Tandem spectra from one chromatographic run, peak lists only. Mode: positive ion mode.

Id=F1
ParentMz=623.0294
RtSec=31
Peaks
(331.956 40)
(334.935 25)
(336.949 32)
(393.968 53)
(411.984 29)
(415.972 31)
(455.985 32)
(457.972 24)
(475.994 51)
(477.018 27)
(477.989 36)
(540.002 66)
(558.013 35)
(623.031 100)

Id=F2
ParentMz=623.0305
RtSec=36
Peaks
(120.084 26)
(166.083 44)
(331.951 43)
(333.955 29)
(351.954 33)
(373.966 30)
(393.970 52)
(413.980 35)
(415.969 40)
(477.987 67)
(540.009 63)
(541.013 43)
(558.019 49)
(623.033 100)

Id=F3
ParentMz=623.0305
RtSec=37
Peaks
(166.082 29)
(205.000 24)
(333.949 23)
(353.956 33)
(393.971 38)
(395.966 32)
(407.156 51)
(411.979 25)
(455.983 53)
(475.990 35)
(540.007 80)
(541.007 34)
(558.015 39)
(623.034 100)

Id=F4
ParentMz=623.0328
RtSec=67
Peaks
(204.974 24)
(248.976 23)
(285.951 22)
(309.956 24)
(311.951 40)
(333.947 23)
(352.950 22)
(393.970 40)
(413.979 43)
(475.993 37)
(477.991 55)
(540.007 62)
(541.011 30)
(623.035 100)

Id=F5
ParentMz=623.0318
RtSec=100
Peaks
(248.977 22)
(289.945 22)
(331.952 27)
(336.948 24)
(353.957 24)
(373.965 22)
(393.971 37)
(413.974 45)
(415.977 25)
(455.983 75)
(477.984 47)
(540.006 100)
(558.020 24)
(623.027 60)

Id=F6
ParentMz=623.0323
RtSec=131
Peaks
(248.979 28)
(287.956 26)
(333.949 26)
(334.936 26)
(351.964 31)
(393.970 47)
(413.977 27)
(455.987 35)
(475.991 57)
(477.984 47)
(478.986 31)
(540.006 94)
(621.448 26)
(623.035 100)

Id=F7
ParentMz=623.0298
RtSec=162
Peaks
(125.994 26)
(204.973 36)
(247.935 28)
(269.940 24)
(331.952 52)
(351.956 21)
(393.970 21)
(395.967 22)
(413.980 41)
(415.969 51)
(455.983 40)
(477.985 47)
(540.005 63)
(623.032 100)

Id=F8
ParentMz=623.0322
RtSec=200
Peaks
(169.060 13)
(208.963 19)
(288.929 18)
(291.937 14)
(331.951 15)
(351.960 28)
(393.968 26)
(413.979 18)
(455.983 18)
(475.998 28)
(477.991 37)
(540.007 53)
(558.020 17)
(623.038 100)

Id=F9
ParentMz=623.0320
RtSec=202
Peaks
(186.968 27)
(206.968 19)
(290.926 21)
(291.938 35)
(329.961 19)
(331.953 22)
(351.958 22)
(393.975 36)
(415.970 51)
(455.987 48)
(477.989 40)
(540.008 79)
(558.010 41)
(623.026 100)

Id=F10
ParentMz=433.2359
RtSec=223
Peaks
(110.068 6)
(120.082 7)
(129.099 7)
(136.074 8)
(142.126 5)
(144.098 9)
(187.103 4)
(187.148 6)
(231.170 4)
(245.187 11)
(253.142 12)
(256.150 7)
(409.243 7)
(433.236 100)

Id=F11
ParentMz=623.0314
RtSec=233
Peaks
(245.933 22)
(287.946 25)
(290.930 28)
(331.955 30)
(343.166 45)
(393.967 86)
(413.974 38)
(455.993 37)
(475.992 33)
(477.982 24)
(539.998 29)
(545.280 25)
(558.017 23)
(623.031 100)

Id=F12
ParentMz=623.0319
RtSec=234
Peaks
(116.070 17)
(126.054 24)
(256.109 17)
(274.939 24)
(287.946 31)
(301.118 22)
(331.949 35)
(393.975 26)
(455.987 29)
(475.996 17)
(477.988 19)
(540.004 71)
(558.014 32)
(623.031 100)

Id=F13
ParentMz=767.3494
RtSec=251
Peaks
(141.052 11)
(155.071 5)
(343.165 17)
(344.166 11)
(426.195 4)
(466.237 8)
(467.242 9)
(519.196 100)
(520.201 36)
(521.204 11)
(642.272 8)
(643.272 5)
(765.339 11)
(767.349 67)

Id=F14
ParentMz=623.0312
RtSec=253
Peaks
(227.984 27)
(247.934 19)
(274.936 19)
(333.950 21)
(351.961 48)
(353.951 27)
(354.933 23)
(393.970 89)
(413.981 40)
(455.990 40)
(477.990 38)
(540.004 90)
(558.009 67)
(623.031 100)

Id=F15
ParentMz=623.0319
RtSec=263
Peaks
(227.956 45)
(290.923 39)
(311.942 41)
(331.952 82)
(352.947 34)
(393.975 36)
(413.973 34)
(455.981 34)
(457.983 40)
(476.001 41)
(477.988 72)
(540.006 92)
(558.010 72)
(623.030 100)

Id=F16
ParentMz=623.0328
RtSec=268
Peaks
(247.928 56)
(331.959 100)
(373.176 46)
(393.969 56)
(413.972 43)
(415.963 51)
(455.987 55)
(464.219 47)
(475.994 46)
(477.993 64)
(540.009 69)
(558.018 46)
(603.014 41)
(623.031 91)

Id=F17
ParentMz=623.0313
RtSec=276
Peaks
(145.101 25)
(245.931 20)
(271.933 15)
(291.938 38)
(329.955 26)
(333.946 22)
(351.958 26)
(393.974 18)
(415.970 19)
(475.996 24)
(477.989 35)
(540.008 68)
(558.028 32)
(623.030 100)

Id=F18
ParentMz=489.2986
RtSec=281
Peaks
(105.068 5)
(144.101 4)
(147.116 6)
(187.147 5)
(201.164 6)
(205.160 7)
(219.174 6)
(309.205 5)
(407.345 7)
(425.338 6)
(443.350 5)
(453.335 13)
(472.347 4)
(489.300 100)

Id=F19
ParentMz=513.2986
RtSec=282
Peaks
(144.101 10)
(162.127 6)
(163.146 5)
(175.151 6)
(204.122 6)
(243.144 10)
(273.155 6)
(299.235 8)
(310.174 6)
(387.186 5)
(413.262 8)
(513.298 100)

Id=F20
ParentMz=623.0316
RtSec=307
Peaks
(351.956 34)
(393.970 34)
(413.972 30)
(415.321 38)
(455.987 42)
(475.992 37)
(540.006 93)
(541.001 28)
(542.339 27)
(558.025 46)
(620.305 27)
(620.390 30)
(621.293 26)
(623.033 100)

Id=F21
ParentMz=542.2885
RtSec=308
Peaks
(103.038 5)
(162.112 100)
(163.115 21)
(339.171 8)
(483.218 13)
(542.290 18)

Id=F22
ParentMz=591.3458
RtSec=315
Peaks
(117.071 8)
(119.086 5)
(121.103 6)
(129.063 5)
(130.084 13)
(131.082 7)
(132.090 10)
(144.102 14)
(155.067 8)
(170.107 8)
(171.115 10)
(242.133 9)
(243.142 7)
(591.345 100)

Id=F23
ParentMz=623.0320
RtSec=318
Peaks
(290.924 41)
(310.233 26)
(373.960 36)
(393.961 33)
(395.302 44)
(413.293 29)
(413.977 34)
(415.976 33)
(475.990 44)
(477.993 35)
(540.006 85)
(558.014 26)
(621.413 55)
(623.032 100)

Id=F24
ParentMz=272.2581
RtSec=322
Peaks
(133.104 5)
(272.258 100)

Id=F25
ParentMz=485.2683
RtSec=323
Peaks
(102.092 5)
(162.112 100)
(163.113 15)
(164.114 4)
(426.198 12)
(483.302 5)
(485.266 21)

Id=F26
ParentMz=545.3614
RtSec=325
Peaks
(162.112 100)
(163.113 17)
(164.115 7)
(175.150 5)
(215.176 6)
(263.232 7)
(341.184 5)
(365.265 14)
(485.226 12)
(545.363 65)

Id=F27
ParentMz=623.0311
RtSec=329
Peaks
(110.069 17)
(161.095 27)
(204.973 24)
(267.940 18)
(289.942 32)
(331.949 61)
(379.256 25)
(413.974 24)
(455.988 39)
(477.987 52)
(540.005 100)
(541.023 24)
(558.021 35)
(623.038 84)

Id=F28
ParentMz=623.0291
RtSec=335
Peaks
(125.993 43)
(291.938 34)
(331.952 91)
(353.969 50)
(393.968 48)
(413.970 33)
(455.986 42)
(477.984 69)
(540.007 78)
(541.018 54)
(558.014 49)
(608.273 38)
(621.400 31)
(623.028 100)

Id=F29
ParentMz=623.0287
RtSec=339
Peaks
(245.935 32)
(250.910 35)
(289.944 25)
(299.257 38)
(331.953 41)
(333.951 48)
(393.967 42)
(415.966 27)
(428.335 25)
(477.990 37)
(540.005 52)
(558.019 23)
(608.396 90)
(623.032 100)

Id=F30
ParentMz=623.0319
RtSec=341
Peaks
(299.258 36)
(326.302 27)
(393.969 23)
(413.973 23)
(446.351 32)
(475.995 26)
(540.009 53)
(558.011 29)
(621.294 20)
(623.028 100)

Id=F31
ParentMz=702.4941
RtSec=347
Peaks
(252.270 6)
(270.280 34)
(271.282 9)
(288.290 100)
(289.293 12)
(415.210 5)
(416.214 7)
(437.195 6)
(702.491 7)

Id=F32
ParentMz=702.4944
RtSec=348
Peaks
(226.256 6)
(252.265 5)
(270.280 58)
(271.281 10)
(272.289 5)
(288.290 100)
(289.291 33)
(415.209 7)
(437.188 13)
(438.193 9)
(699.366 17)
(702.494 11)

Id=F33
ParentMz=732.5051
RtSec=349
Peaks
(270.282 4)
(282.282 11)
(300.289 14)
(318.298 100)
(319.303 10)
(320.302 5)
(437.189 14)

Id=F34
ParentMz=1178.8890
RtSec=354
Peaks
(357.280 100)
(358.282 28)
(375.289 8)
(785.594 34)
(786.596 19)
(787.598 6)

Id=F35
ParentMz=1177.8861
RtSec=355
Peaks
(357.280 100)
(358.282 22)
(375.289 9)
(785.593 30)
(786.596 18)
(787.599 4)

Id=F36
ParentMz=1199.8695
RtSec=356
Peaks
(357.274 6)
(415.282 100)
(416.285 31)
(417.289 6)
(433.291 26)
(434.297 13)
(807.574 30)
(808.579 16)
(809.585 10)

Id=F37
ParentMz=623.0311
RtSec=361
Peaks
(165.090 100)
(269.940 31)
(289.943 58)
(290.927 31)
(312.930 38)
(394.976 28)
(415.985 35)
(455.984 37)
(475.986 36)
(476.021 29)
(477.991 44)
(540.006 61)
(558.005 26)
(623.029 89)

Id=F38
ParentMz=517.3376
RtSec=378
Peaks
(124.999 13)
(149.134 5)
(179.179 5)
(184.073 100)
(185.074 6)
(263.235 5)
(502.332 5)

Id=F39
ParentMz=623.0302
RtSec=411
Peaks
(155.010 54)
(165.093 53)
(292.923 27)
(322.271 78)
(323.276 65)
(333.952 36)
(349.974 36)
(353.957 26)
(413.978 36)
(415.976 33)
(477.992 52)
(540.012 100)
(541.002 26)
(623.034 73)

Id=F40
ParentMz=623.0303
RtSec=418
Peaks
(287.944 56)
(291.939 40)
(306.287 26)
(351.960 50)
(393.961 27)
(413.975 51)
(475.990 58)
(477.985 45)
(540.006 33)
(558.014 45)
(623.028 100)

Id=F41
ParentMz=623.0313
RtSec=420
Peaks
(267.946 36)
(289.943 41)
(290.933 33)
(331.944 52)
(349.969 30)
(351.962 30)
(393.965 53)
(415.975 44)
(455.989 41)
(477.982 70)
(540.003 67)
(558.009 29)
(621.311 28)
(623.037 100)

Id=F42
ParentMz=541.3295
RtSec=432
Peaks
(104.106 71)
(146.982 35)
(184.073 9)
(212.050 5)
(339.289 27)
(340.288 9)
(441.236 5)
(475.206 9)
(485.263 100)
(486.267 15)
(539.319 30)
(541.327 18)

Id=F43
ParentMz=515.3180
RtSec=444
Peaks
(198.972 10)
(340.289 7)
(421.206 5)
(513.255 10)
(515.318 100)

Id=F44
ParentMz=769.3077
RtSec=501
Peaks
(533.260 7)
(534.263 4)
(593.275 100)
(594.278 47)
(595.285 6)
(596.278 5)
(769.307 72)

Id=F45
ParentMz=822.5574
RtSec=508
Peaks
(355.272 6)
(356.266 13)
(357.263 7)
(413.267 8)
(431.278 22)
(801.577 8)
(818.610 10)
(822.559 100)

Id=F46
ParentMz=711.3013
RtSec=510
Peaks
(413.273 5)
(535.269 100)
(536.272 39)
(537.275 10)
(711.303 57)

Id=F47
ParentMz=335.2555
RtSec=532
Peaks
(166.998 5)
(170.992 8)
(187.012 7)
(189.005 10)
(237.053 5)
(279.091 6)
(333.150 41)
(335.255 100)

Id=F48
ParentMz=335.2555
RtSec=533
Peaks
(140.978 3)
(171.017 3)
(189.006 4)
(203.015 5)
(225.038 3)
(227.058 4)
(333.150 15)
(333.235 4)
(335.256 100)

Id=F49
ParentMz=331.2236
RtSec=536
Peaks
(149.130 5)
(245.233 9)
(263.236 12)
(265.250 7)
(295.259 6)
(331.224 100)

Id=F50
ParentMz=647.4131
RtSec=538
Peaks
(331.226 11)
(332.224 10)
(333.151 8)
(335.255 100)
(336.259 22)
(647.413 5)

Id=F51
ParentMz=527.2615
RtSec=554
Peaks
(109.106 6)
(142.027 7)
(241.131 6)
(313.277 5)
(383.362 7)
(413.212 5)
(527.261 100)

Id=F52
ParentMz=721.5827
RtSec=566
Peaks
(184.073 13)
(282.273 4)
(365.266 100)
(366.270 23)
(379.281 16)
(721.586 9)

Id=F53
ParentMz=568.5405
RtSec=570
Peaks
(113.095 6)
(151.009 6)
(152.005 13)
(157.099 6)
(170.154 100)
(171.156 15)
(184.073 6)
(211.044 16)
(375.318 7)
(382.369 6)
(383.377 5)
(565.446 9)
(566.448 5)
(568.540 89)

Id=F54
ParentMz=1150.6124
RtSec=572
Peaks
(298.273 5)
(552.498 100)
(553.502 34)
(554.508 8)
(988.557 13)
(989.567 6)

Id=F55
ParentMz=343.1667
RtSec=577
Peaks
(159.023 8)
(173.039 10)
(176.994 10)
(187.052 17)
(213.070 7)
(227.085 10)
(229.104 7)
(255.075 7)
(297.164 34)
(298.165 11)
(299.162 13)
(325.159 21)
(327.160 8)
(343.169 100)

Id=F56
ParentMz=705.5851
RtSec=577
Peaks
(184.073 100)
(313.274 41)
(314.278 11)
(315.274 8)
(322.311 8)
(340.320 41)
(350.302 30)
(379.281 9)
(548.530 7)
(564.538 7)
(565.543 7)
(566.551 55)
(567.551 22)
(705.591 25)

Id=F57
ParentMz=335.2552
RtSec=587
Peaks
(335.257 100)
(335.312 5)

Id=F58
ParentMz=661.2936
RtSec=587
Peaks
(659.287 100)
(661.295 11)

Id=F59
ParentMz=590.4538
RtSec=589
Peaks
(104.106 8)
(184.072 10)
(447.220 14)
(459.218 10)
(460.227 17)
(461.233 11)
(487.247 8)
(492.250 10)
(504.221 7)
(505.220 26)
(518.235 6)
(533.254 100)
(534.257 25)
(590.452 28)

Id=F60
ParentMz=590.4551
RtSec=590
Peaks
(104.104 7)
(431.185 8)
(447.215 12)
(459.221 9)
(460.228 22)
(461.234 19)
(462.237 6)
(505.223 22)
(533.254 100)
(534.258 23)
(561.248 6)
(564.233 10)
(565.279 6)
(590.455 11)

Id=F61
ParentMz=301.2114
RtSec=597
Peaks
(110.109 4)
(123.116 6)
(222.228 6)
(239.231 6)
(240.238 14)
(241.240 5)
(257.246 21)
(258.250 100)
(259.252 13)
(275.255 18)
(276.263 18)
(299.312 7)
(301.211 37)

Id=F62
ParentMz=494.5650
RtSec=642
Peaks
(494.565 100)
(494.960 4)

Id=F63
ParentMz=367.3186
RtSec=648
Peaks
(365.300 21)
(367.318 100)

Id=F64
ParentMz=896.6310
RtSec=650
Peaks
(252.268 5)
(264.269 12)
(265.257 7)
(272.258 13)
(282.279 34)
(283.280 7)
(300.289 19)
(318.302 5)
(536.503 10)
(554.514 32)
(555.515 13)
(572.525 100)
(573.529 47)
(574.536 9)

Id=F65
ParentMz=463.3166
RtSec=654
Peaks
(423.254 5)
(423.309 8)
(424.315 7)
(461.323 4)
(461.354 4)
(463.318 100)

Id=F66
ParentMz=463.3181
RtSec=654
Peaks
(126.018 6)
(174.989 9)
(423.305 7)
(424.316 9)
(463.318 100)

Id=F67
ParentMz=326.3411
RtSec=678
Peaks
(284.292 11)
(326.340 100)

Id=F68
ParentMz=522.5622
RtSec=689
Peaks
(270.277 26)
(284.295 10)
(480.524 8)
(481.514 7)
(520.501 10)
(522.566 100)

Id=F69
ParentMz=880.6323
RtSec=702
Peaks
(249.110 7)
(266.284 12)
(272.257 8)
(284.293 20)
(302.300 12)
(309.281 10)
(520.520 8)
(538.517 71)
(539.524 40)
(556.531 100)
(557.532 34)
(558.532 7)
(718.580 7)
(880.639 22)

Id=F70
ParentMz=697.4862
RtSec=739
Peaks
(186.111 6)
(215.180 5)
(233.178 6)
(243.082 6)
(339.279 6)
(340.270 6)
(414.300 27)
(415.307 11)
(441.252 7)
(469.278 7)
(497.310 10)
(498.320 7)
(695.540 6)
(697.486 100)

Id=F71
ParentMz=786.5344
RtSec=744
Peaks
(123.093 15)
(124.087 100)
(125.086 15)
(126.066 4)
(223.103 5)
(439.199 5)
(495.272 7)
(606.598 5)
(663.454 7)

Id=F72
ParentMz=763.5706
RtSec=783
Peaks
(117.092 5)
(243.084 5)
(761.587 8)
(763.569 100)

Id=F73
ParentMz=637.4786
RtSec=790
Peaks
(175.130 4)
(265.271 7)
(618.622 9)
(619.620 5)
(635.526 5)
(637.479 100)

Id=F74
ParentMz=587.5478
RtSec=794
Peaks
(587.548 100)

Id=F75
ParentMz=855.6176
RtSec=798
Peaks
(117.088 6)
(149.098 11)
(239.236 5)
(293.137 4)
(309.278 17)
(310.280 4)
(313.272 7)
(314.271 7)
(331.283 7)
(332.282 4)
(515.318 23)
(693.559 4)
(853.565 4)
(855.618 100)

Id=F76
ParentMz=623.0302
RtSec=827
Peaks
(269.937 19)
(289.947 28)
(290.923 26)
(349.970 28)
(393.965 44)
(413.979 20)
(415.977 21)
(455.982 21)
(476.000 28)
(477.988 58)
(478.983 22)
(540.008 100)
(558.013 26)
(623.030 69)

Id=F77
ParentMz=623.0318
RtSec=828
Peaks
(204.972 24)
(243.938 26)
(267.942 24)
(288.929 22)
(331.952 54)
(351.961 40)
(393.971 46)
(455.990 27)
(457.976 31)
(475.988 56)
(540.004 83)
(540.999 29)
(558.021 43)
(623.031 100)

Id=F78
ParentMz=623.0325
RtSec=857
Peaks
(248.918 27)
(265.955 30)
(290.931 26)
(291.926 42)
(393.968 76)
(413.972 55)
(415.974 39)
(455.993 42)
(475.992 58)
(477.990 46)
(540.007 100)
(541.018 31)
(558.014 75)
(623.029 97)

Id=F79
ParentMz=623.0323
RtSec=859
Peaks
(204.975 25)
(274.935 28)
(329.967 26)
(351.959 25)
(353.956 26)
(393.971 51)
(415.968 26)
(455.982 31)
(458.003 24)
(476.000 32)
(477.991 31)
(540.006 100)
(558.020 48)
(623.032 81)

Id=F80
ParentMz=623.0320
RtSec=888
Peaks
(291.933 23)
(316.938 31)
(331.954 29)
(349.966 23)
(351.960 29)
(393.967 31)
(413.978 28)
(455.979 44)
(475.995 52)
(477.001 25)
(477.990 52)
(540.005 100)
(558.014 38)
(623.030 80)

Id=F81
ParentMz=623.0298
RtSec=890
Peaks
(245.937 23)
(287.948 24)
(291.932 30)
(331.958 29)
(393.970 55)
(416.953 22)
(433.985 27)
(455.984 26)
(475.993 34)
(477.987 27)
(540.005 67)
(541.018 28)
(558.012 25)
(623.030 100)

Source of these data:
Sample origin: Homo sapiens
Acquired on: maXis
Study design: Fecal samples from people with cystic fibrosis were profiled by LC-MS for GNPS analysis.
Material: feces
Clinical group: cystic fibrosis
Study: CF Fecal study
Repository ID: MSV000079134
